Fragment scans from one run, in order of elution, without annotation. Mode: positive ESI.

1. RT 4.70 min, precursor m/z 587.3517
89.059 4
103.075 19
117.092 7
133.087 16
147.101 9
161.117 10
275.171 2
297.187 2
305.159 2
584.339 6
584.871 12
585.368 11
585.830 2
587.349 100

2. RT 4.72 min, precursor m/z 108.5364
87.003 41
90.523 63
97.512 47
98.016 37
98.513 100
99.252 4
99.533 36
102.174 30

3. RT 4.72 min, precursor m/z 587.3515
83.049 5
101.073 5
103.074 15
117.090 17
133.089 10
134.091 5
147.100 21
151.026 5
191.137 7
198.087 6
575.299 6
584.878 13
585.370 7
587.352 100

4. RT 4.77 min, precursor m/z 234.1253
129.919 80
181.028 69
191.940 70
193.132 43
193.945 80
194.104 79
217.103 73
222.769 10
223.002 100

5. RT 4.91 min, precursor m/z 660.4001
103.076 7
147.103 14
161.119 5
175.135 5
177.108 5
227.134 4
261.150 5
279.169 4
522.694 4
657.394 4
657.915 18
658.380 4
658.430 16
660.396 100

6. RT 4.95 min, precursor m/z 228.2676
228.268 100

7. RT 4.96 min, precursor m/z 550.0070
131.052 100
191.063 82
235.150 70
245.114 78
272.945 77
283.173 74
332.871 86
345.144 70
345.825 69
368.862 69
381.217 88
437.321 75
475.459 93
509.165 95

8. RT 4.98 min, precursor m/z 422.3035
185.039 12
224.066 10
261.043 10
279.966 12
282.218 22
283.229 27
297.130 14
321.847 9
356.852 10
387.139 14
387.838 10
388.837 12
405.085 11
422.307 100

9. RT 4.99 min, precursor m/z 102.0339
79.019 45
84.958 22
88.023 62
91.026 31
97.029 100

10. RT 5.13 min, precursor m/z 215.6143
97.061 84
132.917 19
145.030 58
173.109 68
174.972 100
186.096 16
199.003 93
205.258 20

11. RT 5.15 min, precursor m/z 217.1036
134.047 9
157.100 6
173.114 7
198.966 8
199.027 10
217.104 100

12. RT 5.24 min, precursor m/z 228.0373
138.995 100
139.132 9
140.987 30
212.114 36
217.119 20

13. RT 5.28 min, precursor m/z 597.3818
89.059 31
103.075 100
117.091 99
133.083 41
133.129 15
143.107 18
147.100 58
161.119 63
191.128 29
221.140 16
223.160 14
231.143 14
267.182 14
595.337 27

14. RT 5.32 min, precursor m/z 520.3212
103.074 9
117.091 19
131.112 6
133.084 8
161.115 7
191.128 11
209.132 6
289.181 5
473.316 6
498.500 11
507.497 26
517.309 6
517.839 8
520.325 100

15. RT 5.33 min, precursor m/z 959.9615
81.035 7
268.257 7
343.311 8
461.757 10
563.295 8
617.244 7
660.245 9
717.804 7
783.886 7
852.364 8
882.168 7
897.705 8
920.437 9
959.965 100

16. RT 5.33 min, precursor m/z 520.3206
89.063 7
103.076 6
131.109 6
147.101 9
161.120 4
175.132 5
191.132 5
243.119 5
498.520 5
507.498 22
517.316 11
517.846 6
518.340 6
520.322 100

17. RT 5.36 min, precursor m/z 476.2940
103.076 12
117.090 15
117.106 8
223.139 7
277.210 6
278.206 7
309.872 7
317.194 7
427.337 6
444.861 7
460.401 7
473.312 10
473.786 20
476.292 100

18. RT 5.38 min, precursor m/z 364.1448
99.004 32
100.083 30
136.921 29
190.951 100
192.878 43
195.094 32
208.964 59
214.984 60
297.166 30
323.117 59
341.129 69
342.137 47
359.142 76
364.142 31

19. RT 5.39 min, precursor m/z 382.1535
122.066 22
172.939 20
190.953 42
229.939 19
257.151 17
261.171 21
341.131 53
342.958 21
345.117 20
359.140 100
360.151 23
364.152 51
365.149 17
377.149 17

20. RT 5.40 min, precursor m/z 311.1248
99.075 5
101.060 4
142.938 4
159.954 1
160.948 6
179.102 4
193.156 3
205.099 7
264.165 3
309.159 3
311.124 100

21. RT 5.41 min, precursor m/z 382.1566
116.002 11
131.086 12
136.920 25
154.927 18
172.944 23
190.957 12
208.962 13
341.128 100
342.137 17
359.142 38
363.130 16
364.151 17
378.153 12
382.152 11

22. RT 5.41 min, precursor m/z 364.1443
99.007 44
113.133 29
172.942 37
190.951 71
196.969 55
204.083 40
281.146 35
326.866 40
337.964 51
341.132 100
342.138 39
344.870 37
359.145 82
362.137 36

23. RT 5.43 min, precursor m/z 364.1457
146.040 20
154.933 28
172.944 28
190.949 45
194.874 17
196.976 18
208.961 36
214.991 25
258.200 18
326.871 24
341.128 100
345.147 19
355.200 20
359.135 81

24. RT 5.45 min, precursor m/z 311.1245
142.938 22
145.174 3
153.897 2
214.155 2
251.075 4
251.111 6
309.197 6
311.126 100

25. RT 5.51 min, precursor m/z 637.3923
103.075 8
131.106 10
161.114 8
190.117 4
282.170 4
454.266 5
502.801 4
548.040 4
587.844 4
613.702 6
634.425 4
634.925 10
635.397 6
637.393 100

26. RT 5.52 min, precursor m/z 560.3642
89.059 35
103.075 64
117.090 100
133.087 69
147.101 55
148.105 22
158.093 31
161.116 64
165.106 35
177.116 31
189.114 22
191.128 32
205.141 45
407.814 25

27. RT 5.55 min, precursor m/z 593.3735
87.084 10
89.057 18
103.074 27
117.091 39
131.109 16
141.097 10
147.101 24
219.159 10
231.930 12
265.164 11
436.280 13
590.898 23
591.402 18
593.369 100

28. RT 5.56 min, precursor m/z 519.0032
89.062 59
91.079 24
103.077 45
117.092 49
131.072 21
147.099 28
157.087 21
177.113 26
223.128 22
321.927 22
451.530 21
498.499 100
507.499 60
516.294 23

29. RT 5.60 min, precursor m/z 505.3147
89.059 23
103.076 24
117.091 30
133.087 15
147.104 15
175.130 11
249.176 11
265.273 10
359.204 11
387.127 9
461.266 10
495.805 9
502.811 10
505.316 100

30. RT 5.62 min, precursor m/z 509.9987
87.043 35
117.090 27
133.084 34
147.099 20
167.099 18
187.107 46
310.255 17
338.849 20
445.163 18
452.990 23
498.490 57
507.315 27
507.504 100
508.023 40

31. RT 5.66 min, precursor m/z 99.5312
79.019 100
80.890 14
80.989 10
88.027 59
97.028 37

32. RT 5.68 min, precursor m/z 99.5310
76.058 7
79.018 29
80.107 11
81.051 47
87.002 26
88.025 79
93.045 18
97.028 100

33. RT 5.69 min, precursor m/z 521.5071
92.054 23
145.061 22
177.111 25
184.069 42
230.922 23
327.987 24
368.988 29
420.324 26
445.812 23
498.496 33
498.669 22
507.499 100
508.000 29
516.504 33

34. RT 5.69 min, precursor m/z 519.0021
93.071 65
125.037 91
184.074 87
184.096 92
225.077 75
243.116 75
305.252 67
341.856 64
404.126 98
439.285 83
489.952 80
498.503 69
498.688 90
507.525 100

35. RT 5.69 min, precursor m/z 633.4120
101.057 60
103.081 56
117.090 45
131.105 74
147.099 43
161.119 100
175.129 32
179.116 33
249.172 37
327.174 31
385.235 32
464.320 34
596.758 32
609.305 32

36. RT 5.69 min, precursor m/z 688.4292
103.078 35
117.091 61
314.883 39
371.853 31
404.764 32
429.332 32
492.236 35
597.291 41
608.422 34
622.920 35
653.396 34
679.428 31
686.436 33
688.423 100

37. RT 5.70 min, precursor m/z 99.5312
88.524 29
97.030 74
99.531 100

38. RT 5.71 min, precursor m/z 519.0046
99.080 18
167.074 23
184.071 23
321.363 18
321.925 22
341.882 18
360.207 21
427.150 28
484.220 21
498.494 58
498.957 20
507.497 100
507.999 31
516.503 19

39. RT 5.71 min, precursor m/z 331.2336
105.031 16
147.118 40
208.087 23
218.946 30
227.104 28
241.061 23
247.881 23
251.125 18
271.201 100
275.037 6
275.880 36
276.902 11
289.263 20
313.169 13

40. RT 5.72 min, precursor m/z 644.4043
117.092 10
191.128 11
212.993 8
239.146 9
253.156 8
265.839 8
453.847 8
489.307 7
526.120 7
600.280 9
641.399 8
641.912 11
642.429 15
644.398 100

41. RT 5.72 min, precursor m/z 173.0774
116.997 10
149.941 9
151.943 11
154.125 10
173.077 100

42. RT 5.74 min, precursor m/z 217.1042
123.082 6
156.073 11
169.950 14
194.004 3
217.102 100

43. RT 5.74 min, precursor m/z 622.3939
103.072 12
104.085 8
107.084 8
147.098 14
245.939 8
269.946 11
359.210 8
394.784 9
429.336 10
576.091 8
619.377 14
619.878 9
620.407 15
622.391 100

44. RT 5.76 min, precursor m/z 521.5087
88.085 29
103.075 43
115.079 27
133.088 41
147.100 47
191.127 26
227.128 25
385.261 31
507.501 100
507.995 60
509.495 30
518.974 27
519.313 36
519.820 34

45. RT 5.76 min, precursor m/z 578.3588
117.089 10
159.117 9
161.114 8
175.131 7
176.021 8
205.137 9
348.214 8
429.235 13
439.291 7
537.018 8
575.871 12
576.368 10
576.394 13
578.361 100

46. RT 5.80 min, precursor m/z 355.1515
91.054 6
111.079 4
126.015 1
142.936 4
169.118 4
187.117 6
287.188 4
293.136 4
313.142 5
313.185 3
331.207 3
353.366 4
355.152 100

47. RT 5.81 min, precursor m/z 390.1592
269.177 19
288.192 16
297.292 15
305.198 24
334.069 18
360.737 15
367.142 74
369.183 16
370.164 17
371.136 27
377.162 16
378.146 19
385.159 100
386.162 22

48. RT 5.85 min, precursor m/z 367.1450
223.136 10
243.161 15
259.159 13
261.172 33
262.174 8
269.180 17
279.184 12
281.921 8
287.192 54
289.229 8
305.200 24
346.021 8
349.147 16
367.145 100

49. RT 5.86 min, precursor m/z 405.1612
97.062 28
120.087 32
221.115 48
261.173 38
273.007 26
287.187 30
303.166 42
344.220 31
351.130 32
352.129 42
369.136 40
386.158 47
387.156 38
405.167 100

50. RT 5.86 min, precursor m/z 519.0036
117.089 35
213.047 28
240.003 24
263.861 24
395.474 23
404.483 29
417.307 28
424.475 25
443.268 23
467.286 37
498.500 100
507.492 70
516.308 33
517.311 24

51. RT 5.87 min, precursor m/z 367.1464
109.064 34
125.061 40
195.027 60
225.148 46
242.143 37
257.231 35
259.160 61
261.176 100
279.188 71
287.201 54
288.179 49
305.198 81
349.155 33
367.141 74

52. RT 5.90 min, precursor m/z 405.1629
138.050 11
163.108 11
223.933 11
240.985 10
242.113 11
284.921 13
314.859 12
346.168 13
351.137 10
352.139 10
369.139 41
383.131 13
387.145 41
405.165 100

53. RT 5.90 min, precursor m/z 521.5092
117.092 17
175.128 11
179.109 12
179.129 13
243.109 11
300.926 12
348.208 15
399.248 12
472.948 10
494.992 12
507.495 100
507.620 11
508.011 13
518.326 12

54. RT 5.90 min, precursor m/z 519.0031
103.074 53
117.090 45
207.060 58
231.128 48
251.170 51
291.177 46
353.182 46
366.933 59
457.126 44
498.493 100
507.498 79
510.740 62
516.511 66
517.343 85

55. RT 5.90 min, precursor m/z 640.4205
89.058 38
101.061 66
103.076 94
133.086 100
175.133 36
195.143 37
215.064 47
249.168 82
260.162 54
383.338 36
428.365 39
528.316 45
537.882 42
589.169 39

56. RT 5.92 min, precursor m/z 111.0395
90.528 15
98.511 18
98.885 3
99.225 5
99.512 15
99.532 100
100.027 22

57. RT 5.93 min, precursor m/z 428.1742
96.088 26
103.078 29
148.061 28
279.189 22
343.324 22
351.127 40
369.143 77
383.910 27
387.215 26
388.158 22
405.160 100
409.152 31
410.862 27
423.181 31

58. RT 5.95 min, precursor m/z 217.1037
159.079 10
195.017 10
204.153 14
205.050 9
217.102 100

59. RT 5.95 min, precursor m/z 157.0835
77.948 2
95.081 10
157.083 100

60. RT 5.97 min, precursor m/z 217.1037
112.989 14
147.090 15
217.104 100

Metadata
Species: Homo sapiens
MS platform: maXis
This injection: extract: ethanol-water 1:1; clinical group: healthy; material: facial skin swab; method: C18 reverse phase, ESI positive, maXis
Project: Shiseido skin samples
Keywords: skin, beauty products
